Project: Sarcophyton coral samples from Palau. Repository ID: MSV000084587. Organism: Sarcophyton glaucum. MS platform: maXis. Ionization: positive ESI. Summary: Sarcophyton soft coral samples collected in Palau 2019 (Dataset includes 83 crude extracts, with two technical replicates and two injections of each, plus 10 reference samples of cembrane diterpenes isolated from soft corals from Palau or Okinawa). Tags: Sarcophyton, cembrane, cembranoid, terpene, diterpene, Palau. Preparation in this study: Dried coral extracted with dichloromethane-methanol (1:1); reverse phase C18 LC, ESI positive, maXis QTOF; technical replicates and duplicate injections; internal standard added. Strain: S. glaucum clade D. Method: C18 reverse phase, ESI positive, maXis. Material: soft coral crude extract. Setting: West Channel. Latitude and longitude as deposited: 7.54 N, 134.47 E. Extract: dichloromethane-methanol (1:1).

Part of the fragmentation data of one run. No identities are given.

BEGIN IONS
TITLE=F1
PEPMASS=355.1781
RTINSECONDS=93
95.0182 290
105.0391 470
109.0341 331
131.0567 313
153.0641 234
159.0918 394
177.0692 331
181.0808 241
353.1938 239
355.1796 999
END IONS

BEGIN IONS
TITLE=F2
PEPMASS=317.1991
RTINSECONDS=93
93.0378 887
105.0389 980
119.0571 859
131.0581 724
133.0733 713
135.0541 694
143.0596 854
145.0753 999
157.0774 722
159.0929 707
END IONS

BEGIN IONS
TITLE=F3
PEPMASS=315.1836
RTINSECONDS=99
105.0393 999
107.0551 632
119.0571 620
133.0744 683
143.0595 667
145.0746 897
157.0770 826
159.0935 624
161.0733 680
171.0945 713
END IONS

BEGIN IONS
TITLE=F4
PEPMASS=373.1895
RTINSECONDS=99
91.0233 57
121.0710 62
159.0934 68
163.0508 60
175.0898 81
177.0683 180
191.0856 84
199.0914 63
371.1740 882
373.1899 999
END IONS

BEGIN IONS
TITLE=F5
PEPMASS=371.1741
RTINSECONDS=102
58.9227 39
91.0228 50
131.0584 42
167.9766 35
173.0728 42
229.9091 38
247.9223 60
327.1484 39
369.1566 200
371.1743 999
END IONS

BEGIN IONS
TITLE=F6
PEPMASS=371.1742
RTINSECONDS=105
105.0388 37
119.0574 74
133.0748 57
149.0710 40
157.0784 42
189.0763 42
195.0113 38
247.9166 66
369.1589 309
371.1748 999
END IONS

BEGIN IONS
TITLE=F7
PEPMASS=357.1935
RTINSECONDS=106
107.0547 91
119.0575 145
135.0543 81
145.0798 80
159.0956 114
231.0836 115
343.1795 122
355.1790 319
355.2148 320
357.1938 999
END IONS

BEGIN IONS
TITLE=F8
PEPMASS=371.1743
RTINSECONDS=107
95.0517 36
109.0351 38
119.0567 60
121.0728 59
159.0912 35
175.0921 38
199.0938 41
369.1573 253
369.2031 40
371.1740 999
END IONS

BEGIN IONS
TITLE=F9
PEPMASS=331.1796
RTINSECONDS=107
107.0547 999
119.0575 715
121.0731 717
131.0587 845
133.0760 772
145.0760 841
159.0934 991
161.0714 915
169.0786 671
173.0744 836
END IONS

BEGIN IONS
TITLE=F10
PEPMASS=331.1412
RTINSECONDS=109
105.0395 433
107.0554 353
131.0583 437
133.0740 522
145.0764 461
147.0554 363
149.0713 353
157.0768 429
161.0729 398
331.1402 999
END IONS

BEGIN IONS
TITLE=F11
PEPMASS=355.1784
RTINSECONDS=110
93.0371 141
95.0560 128
105.0387 131
133.0753 159
135.0901 132
145.0744 148
147.0910 171
169.0801 153
175.0870 157
355.1772 999
END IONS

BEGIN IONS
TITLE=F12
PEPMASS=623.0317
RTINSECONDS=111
331.9425 97
393.9628 212
413.9701 135
415.9659 113
455.9824 177
475.9900 195
477.9844 354
540.0040 896
558.0143 289
623.0318 999
END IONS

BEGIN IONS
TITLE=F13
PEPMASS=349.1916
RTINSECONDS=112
109.0350 522
119.0571 999
131.0589 455
143.0587 494
145.0747 541
147.0558 541
149.0717 484
159.0931 543
163.0524 452
173.0732 489
END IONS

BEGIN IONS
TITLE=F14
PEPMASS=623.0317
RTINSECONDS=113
331.9428 106
393.9637 199
413.9706 129
415.9657 120
455.9832 171
475.9900 186
477.9849 369
540.0037 859
558.0148 300
623.0315 999
END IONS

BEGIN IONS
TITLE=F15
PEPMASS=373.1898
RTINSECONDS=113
121.0741 21
131.0595 31
145.0753 36
159.0906 34
161.0789 21
163.0491 22
171.0948 31
355.1763 29
371.1741 331
373.1905 999
END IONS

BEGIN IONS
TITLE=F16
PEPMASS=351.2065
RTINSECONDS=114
133.0737 999
135.0547 641
145.0762 776
149.0707 653
157.0772 785
159.0937 612
161.0723 643
171.0938 601
173.0724 633
175.0904 786
END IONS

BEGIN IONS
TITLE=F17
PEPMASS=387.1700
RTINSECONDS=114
233.0941 139
299.1512 184
339.1090 267
341.1244 460
341.1612 152
355.1394 229
357.1566 235
371.1761 300
385.1552 179
387.1685 999
END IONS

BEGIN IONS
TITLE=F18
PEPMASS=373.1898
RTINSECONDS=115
105.0412 21
107.0558 16
119.0566 18
133.0732 19
147.0906 16
163.0525 19
173.0747 16
175.0531 21
371.1734 169
373.1898 999
END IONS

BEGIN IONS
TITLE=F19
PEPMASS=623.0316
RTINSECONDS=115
393.9630 172
413.9703 111
415.9644 112
455.9825 155
475.9887 186
477.9857 346
540.0036 845
541.0064 96
558.0146 299
623.0313 999
END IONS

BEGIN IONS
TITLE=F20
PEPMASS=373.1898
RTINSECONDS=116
135.0556 21
145.0757 20
147.0585 21
159.0935 35
161.0710 24
179.0661 20
331.9386 20
355.1740 36
371.1743 145
373.1895 999
END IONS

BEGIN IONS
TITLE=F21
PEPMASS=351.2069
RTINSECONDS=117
107.0553 717
119.0574 819
133.0744 783
135.0547 897
145.0756 776
149.0709 672
157.0771 722
161.0720 868
173.0741 999
175.0888 819
END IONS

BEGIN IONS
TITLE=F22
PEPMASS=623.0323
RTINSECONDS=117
393.9633 150
413.9692 105
415.9653 87
455.9804 135
475.9904 160
477.9845 298
540.0036 798
541.0056 88
558.0149 262
623.0325 999
END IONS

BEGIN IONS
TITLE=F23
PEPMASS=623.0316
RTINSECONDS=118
393.9633 161
413.9719 107
415.9661 103
455.9824 158
475.9898 197
477.9851 292
540.0042 780
541.0063 95
558.0144 271
623.0314 999
END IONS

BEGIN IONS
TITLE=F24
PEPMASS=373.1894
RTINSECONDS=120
84.9943 64
95.0531 41
151.0514 40
163.0507 49
177.0688 55
217.0658 102
327.1451 58
355.1783 69
371.1740 464
373.1887 999
END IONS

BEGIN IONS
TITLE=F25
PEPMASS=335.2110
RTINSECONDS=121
105.0398 690
119.0569 890
131.0587 669
133.0747 805
135.0536 682
143.0602 600
145.0756 933
159.0933 999
171.0939 838
173.1104 557
END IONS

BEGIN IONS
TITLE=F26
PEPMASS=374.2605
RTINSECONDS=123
105.0396 83
119.0565 88
145.0750 104
157.0771 92
163.0518 115
166.0621 106
175.0525 77
177.0691 414
217.0661 77
374.2601 999
END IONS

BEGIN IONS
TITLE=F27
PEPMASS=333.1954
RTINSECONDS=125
105.0392 713
119.0565 597
131.0583 742
133.0753 611
143.0602 802
145.0758 999
157.0769 851
159.0928 801
171.0943 722
187.0911 585
END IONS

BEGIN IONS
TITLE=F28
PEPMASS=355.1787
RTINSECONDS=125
105.0410 96
131.0573 53
133.0766 70
143.0594 59
163.0878 55
171.0939 49
173.0732 73
203.1198 49
341.1693 69
355.1777 999
END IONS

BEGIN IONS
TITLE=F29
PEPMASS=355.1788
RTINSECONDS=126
105.0396 82
119.0590 134
137.0311 72
143.0600 127
172.0658 73
173.1097 68
183.0134 66
337.1627 74
353.1663 66
355.1777 999
END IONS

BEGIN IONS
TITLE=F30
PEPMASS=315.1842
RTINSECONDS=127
93.0378 602
105.0400 766
107.0552 755
119.0579 722
131.0584 856
133.0744 733
143.0602 930
145.0751 999
161.0722 672
169.0779 630
END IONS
